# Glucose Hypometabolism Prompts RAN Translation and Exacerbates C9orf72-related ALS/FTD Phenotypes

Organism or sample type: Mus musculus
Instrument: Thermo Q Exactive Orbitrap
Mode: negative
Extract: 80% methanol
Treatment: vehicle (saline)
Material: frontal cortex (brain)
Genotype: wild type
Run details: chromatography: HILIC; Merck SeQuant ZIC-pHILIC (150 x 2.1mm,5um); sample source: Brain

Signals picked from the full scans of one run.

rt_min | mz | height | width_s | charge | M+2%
9.99 | 245.043 | 6.9e6 | 11 | 1 | 2
9.99 | 287.052 | 1.6e6 | 11 | 1 | 2
9.99 | 209.030 | 7.4e5 | 19 | 1 | -
9.99 | 189.004 | 4.8e5 | 16 | 1 | -
10.03 | 319.027 | 9.0e5 | 6 | - | -
10.05 | 297.972 | 1.0e6 | 6 | - | -
10.05 | 142.998 | 6.2e5 | 7 | - | -
10.07 | 155.002 | 3.0e6 | 36 | - | -
10.07 | 337.089 | 1.2e6 | 10 | 1 | -
10.07 | 319.078 | 1.2e6 | 12 | 1 | 2
10.07 | 167.021 | 1.0e6 | 12 | - | -
10.07 | 292.058 | 4.6e5 | 15 | - | -
10.09 | 89.024 | 1.3e7 | 6 | - | -
10.09 | 112.986 | 6.5e5 | 20 | - | -
10.13 | 102.056 | 1.2e7 | 5 | 1 | -
10.13 | 292.036 | 5.4e5 | 12 | - | -
10.13 | 227.065 | 5.1e5 | 12 | 1 | -
10.15 | 291.131 | 1.0e6 | 11 | 1 | -
10.16 | 145.062 | 1.5e8 | 12 | 1 | 1
10.16 | 146.065 | 8.4e6 | 12 | 1 | -
10.16 | 127.051 | 4.6e6 | 9 | 1 | -
10.16 | 270.076 | 2.6e6 | 11 | 1 | 4
10.16 | 146.059 | 1.2e6 | 12 | 1 | -
10.16 | 79.957 | 1.0e6 | 6 | - | -
10.18 | 124.043 | 1.4e6 | 6 | - | -
10.18 | 403.555 | 4.3e5 | 16 | 2 | -
10.20 | 103.059 | 1.2e6 | 7 | 1 | -
10.20 | 298.023 | 1.2e6 | 28 | 1 | 5
10.22 | 124.007 | 3.1e8 | 14 | 1 | 5
10.22 | 125.010 | 6.9e6 | 13 | - | -
10.22 | 145.016 | 4.2e5 | 15 | - | -
10.24 | 249.022 | 3.9e7 | 12 | 1 | 9
10.24 | 499.051 | 5.5e6 | 9 | 1 | 17
10.24 | 127.051 | 3.3e6 | 8 | - | -
10.24 | 125.006 | 2.4e6 | 13 | - | -
10.24 | 624.065 | 2.0e6 | 9 | 1 | 26
10.24 | 749.080 | 1.2e6 | 9 | 1 | 27
10.24 | 165.040 | 1.0e6 | 21 | 1 | -
10.24 | 125.004 | 1.0e6 | 14 | - | -
10.24 | 874.094 | 7.7e5 | 9 | 1 | 25
10.24 | 374.036 | 5.9e5 | 11 | - | -
10.26 | 271.004 | 8.9e5 | 21 | - | -
10.30 | 119.035 | 4.7e6 | 14 | - | -
10.30 | 123.971 | 1.1e6 | 18 | - | -
10.30 | 103.059 | 5.4e5 | 6 | - | -
10.32 | 206.010 | 4.9e5 | 19 | - | -
10.34 | 308.098 | 3.8e6 | 13 | 1 | 2
10.34 | 155.002 | 2.9e6 | 31 | - | -
10.34 | 433.113 | 2.1e6 | 13 | 1 | 3
10.36 | 89.024 | 1.1e7 | 6 | - | -
10.36 | 572.079 | 9.2e5 | 12 | 1 | 5
10.38 | 74.025 | 8.0e5 | 5 | - | -
10.40 | 141.017 | 1.8e6 | 29 | - | -
10.44 | 112.985 | 5.6e5 | 17 | - | -
10.46 | 89.024 | 9.9e6 | 8 | - | -
10.46 | 662.101 | 1.6e6 | 13 | 1 | 6
10.48 | 131.046 | 4.0e6 | 12 | 1 | 1
10.48 | 316.034 | 2.8e6 | 21 | 1 | 5
10.48 | 350.113 | 7.8e5 | 10 | 1 | 4
10.48 | 101.024 | 6.7e5 | 120 | - | -
10.48 | 236.004 | 5.8e5 | 18 | 1 | -
10.50 | 74.025 | 3.1e6 | 8 | 1 | -
10.50 | 225.099 | 2.2e6 | 13 | 1 | -
10.50 | 297.972 | 1.5e6 | 16 | - | -
10.54 | 119.035 | 5.1e6 | 14 | - | -
10.54 | 339.063 | 6.1e5 | 11 | 1 | -
10.56 | 89.024 | 1.1e7 | 10 | - | -
10.56 | 254.015 | 2.1e6 | 17 | 1 | 3
10.56 | 406.075 | 9.2e5 | 10 | 1 | -
10.56 | 130.087 | 6.6e5 | 28 | - | -
10.58 | 214.048 | 1.9e7 | 12 | 1 | 1
10.58 | 104.035 | 5.9e6 | 5 | - | -
10.58 | 195.051 | 1.6e6 | 10 | 1 | -
10.58 | 388.013 | 4.5e5 | 11 | 1 | -
10.58 | 172.958 | 4.3e5 | 20 | - | -
10.60 | 296.062 | 1.5e6 | 7 | 1 | -
10.62 | 278.051 | 8.8e5 | 7 | 1 | -
10.64 | 165.040 | 1.3e6 | 16 | - | -
10.64 | 278.000 | 5.5e5 | 8 | - | -
10.64 | 364.129 | 4.3e5 | 7 | 1 | -
10.66 | 208.934 | 2.0e6 | 6 | - | -
10.66 | 185.012 | 1.0e6 | 14 | 1 | 5
10.66 | 210.931 | 8.4e5 | 6 | - | -
10.66 | 112.986 | 5.4e5 | 12 | - | -
10.68 | 104.035 | 1.7e7 | 11 | 1 | 1
10.68 | 239.115 | 4.1e6 | 11 | 1 | -
10.68 | 174.088 | 8.5e5 | 8 | 1 | -
10.68 | 318.076 | 5.2e5 | 8 | - | -
10.70 | 96.970 | 8.5e6 | 4 | - | -
10.70 | 348.087 | 1.0e6 | 13 | 1 | 5
10.74 | 471.070 | 5.0e5 | 9 | 1 | -
10.76 | 226.996 | 4.8e7 | 12 | 1 | 33
10.76 | 191.020 | 6.3e6 | 35 | 1 | 2
10.76 | 173.009 | 4.6e6 | 20 | 1 | -
10.76 | 129.019 | 4.1e6 | 35 | 1 | 1
10.76 | 147.030 | 3.9e6 | 32 | 1 | 2
10.76 | 117.019 | 1.6e6 | 24 | 1 | -
10.76 | 424.033 | 1.6e6 | 9 | 1 | -
10.76 | 99.009 | 1.5e6 | 10 | 1 | -
10.76 | 209.030 | 1.3e6 | 32 | 1 | -
10.76 | 111.009 | 1.1e6 | 20 | 1 | -
10.76 | 145.014 | 1.1e6 | 15 | 1 | -
10.76 | 189.004 | 1.1e6 | 33 | 1 | -
10.76 | 161.009 | 5.2e5 | 17 | - | -
10.76 | 85.029 | 5.2e5 | 13 | - | -
10.76 | 130.957 | 5.0e5 | 11 | - | -
10.78 | 208.986 | 6.4e6 | 18 | 1 | 34
10.78 | 226.012 | 4.1e6 | 12 | 1 | 31
10.78 | 142.998 | 2.5e6 | 17 | 1 | -
10.78 | 538.082 | 1.5e6 | 12 | 1 | 5
10.78 | 192.033 | 9.2e5 | 12 | 1 | 5
10.78 | 87.009 | 6.7e5 | 123 | - | -
10.78 | 404.014 | 4.2e5 | 15 | 1 | 29
10.80 | 693.118 | 4.4e6 | 11 | 1 | 6
10.80 | 536.066 | 7.8e5 | 12 | 1 | -
10.82 | 346.055 | 6.3e7 | 13 | 1 | 2
10.82 | 96.970 | 8.9e6 | 9 | 1 | 36
10.82 | 218.035 | 6.8e6 | 11 | 1 | 29
10.82 | 529.121 | 1.4e6 | 11 | 1 | 5
10.82 | 382.032 | 6.1e5 | 12 | 1 | 38
10.84 | 168.043 | 6.0e6 | 13 | 1 | 1
10.88 | 242.080 | 6.3e6 | 15 | 1 | 1
10.88 | 112.985 | 7.4e5 | 35 | - | -
10.88 | 88.004 | 6.6e5 | 113 | - | -
10.88 | 130.087 | 5.5e5 | 7 | - | -
10.90 | 195.051 | 1.6e6 | 13 | 1 | 2
10.94 | 653.139 | 1.9e6 | 11 | 1 | 7
10.96 | 89.024 | 1.0e7 | 12 | - | -
10.96 | 130.087 | 6.3e5 | 6 | - | -
11.00 | 272.089 | 4.3e5 | 13 | 1 | -
11.02 | 306.076 | 8.3e7 | 13 | 1 | 4
11.02 | 155.002 | 2.1e6 | 20 | - | -
11.02 | 386.002 | 7.0e5 | 10 | 1 | 99
11.04 | 613.160 | 2.3e6 | 9 | 1 | 9
11.04 | 270.946 | 1.7e6 | 13 | 1 | 99
11.04 | 328.058 | 6.8e5 | 13 | 1 | 5
11.06 | 102.056 | 7.3e5 | 5 | - | -
11.12 | 254.951 | 1.7e6 | 7 | 1 | 94
11.14 | 89.024 | 9.3e6 | 16 | - | -
11.14 | 365.035 | 7.9e5 | 21 | 1 | -
11.16 | 338.073 | 8.3e5 | 11 | 1 | -
11.16 | 146.091 | 6.6e5 | 8 | 1 | -
11.16 | 482.108 | 4.2e5 | 16 | 1 | -
11.18 | 175.015 | 1.6e6 | 9 | - | -
11.18 | 375.037 | 7.9e5 | 20 | - | -
11.18 | 145.998 | 7.8e5 | 8 | - | -
11.19 | 174.017 | 5.6e6 | 18 | - | -
11.19 | 315.081 | 1.4e6 | 9 | 1 | -
11.19 | 228.049 | 5.3e5 | 15 | - | -
11.19 | 437.019 | 5.1e5 | 18 | 1 | -
11.19 | 168.028 | 4.5e5 | 16 | - | -
11.21 | 146.046 | 3.5e8 | 11 | 1 | 1
11.21 | 102.056 | 6.7e6 | 11 | 1 | -
11.21 | 175.086 | 1.2e6 | 11 | 1 | -
11.21 | 87.009 | 8.5e5 | 7 | - | -
11.21 | 175.035 | 8.1e5 | 15 | - | -
11.23 | 128.035 | 2.3e7 | 19 | 1 | 1
11.23 | 322.077 | 1.9e6 | 11 | 1 | 2
11.23 | 112.051 | 1.8e6 | 11 | - | -
11.23 | 147.043 | 1.4e6 | 11 | - | -
11.23 | 101.024 | 9.0e5 | 19 | - | -
11.23 | 375.002 | 8.3e5 | 8 | 1 | -
11.23 | 344.059 | 6.9e5 | 11 | - | -
11.23 | 190.035 | 5.9e5 | 16 | - | -
11.23 | 142.998 | 5.1e5 | 19 | - | -
11.25 | 175.024 | 3.4e8 | 16 | 1 | 1
11.25 | 115.003 | 3.9e6 | 8 | 1 | -
11.25 | 146.038 | 7.9e5 | 11 | - | -
11.25 | 393.013 | 4.6e5 | 12 | 1 | -
11.27 | 351.056 | 2.6e7 | 12 | 1 | 3
11.27 | 358.046 | 4.7e6 | 15 | - | -
11.27 | 160.061 | 1.8e6 | 5 | - | -
11.27 | 253.002 | 1.1e6 | 20 | - | -
11.27 | 132.030 | 1.0e6 | 4 | - | -
11.29 | 359.042 | 1.8e7 | 15 | 1 | 3
11.29 | 175.018 | 2.4e6 | 7 | - | -
11.29 | 175.017 | 2.3e6 | 14 | - | -
11.29 | 174.961 | 8.5e5 | 14 | - | -
11.29 | 373.038 | 7.0e5 | 8 | - | -
11.29 | 350.049 | 6.3e5 | 16 | - | -
11.31 | 129.019 | 1.6e6 | 5 | - | -
11.31 | 202.072 | 4.5e5 | 13 | - | -
11.33 | 112.051 | 1.7e6 | 13 | - | -
11.33 | 547.120 | 4.3e5 | 11 | 1 | -
11.37 | 367.051 | 2.4e6 | 26 | 1 | 3
11.39 | 385.062 | 1.3e6 | 20 | 1 | 2
11.39 | 382.550 | 1.3e6 | 12 | 2 | -
11.39 | 88.040 | 1.2e6 | 6 | - | -
11.39 | 766.107 | 4.2e5 | 12 | 1 | -
11.41 | 308.062 | 4.3e6 | 9 | 1 | 2
11.41 | 101.024 | 1.4e6 | 39 | - | -
11.41 | 78.959 | 1.3e6 | 5 | - | -
11.41 | 175.085 | 5.4e5 | 8 | - | -
11.43 | 119.035 | 5.1e6 | 64 | - | -
11.43 | 363.074 | 1.2e6 | 13 | 1 | -
11.43 | 132.070 | 6.8e5 | 5 | - | -
11.45 | 155.001 | 2.1e6 | 32 | - | -
11.45 | 114.019 | 1.0e6 | 7 | - | -
11.45 | 287.049 | 8.4e5 | 9 | 1 | -
11.45 | 88.004 | 6.3e5 | 19 | - | -
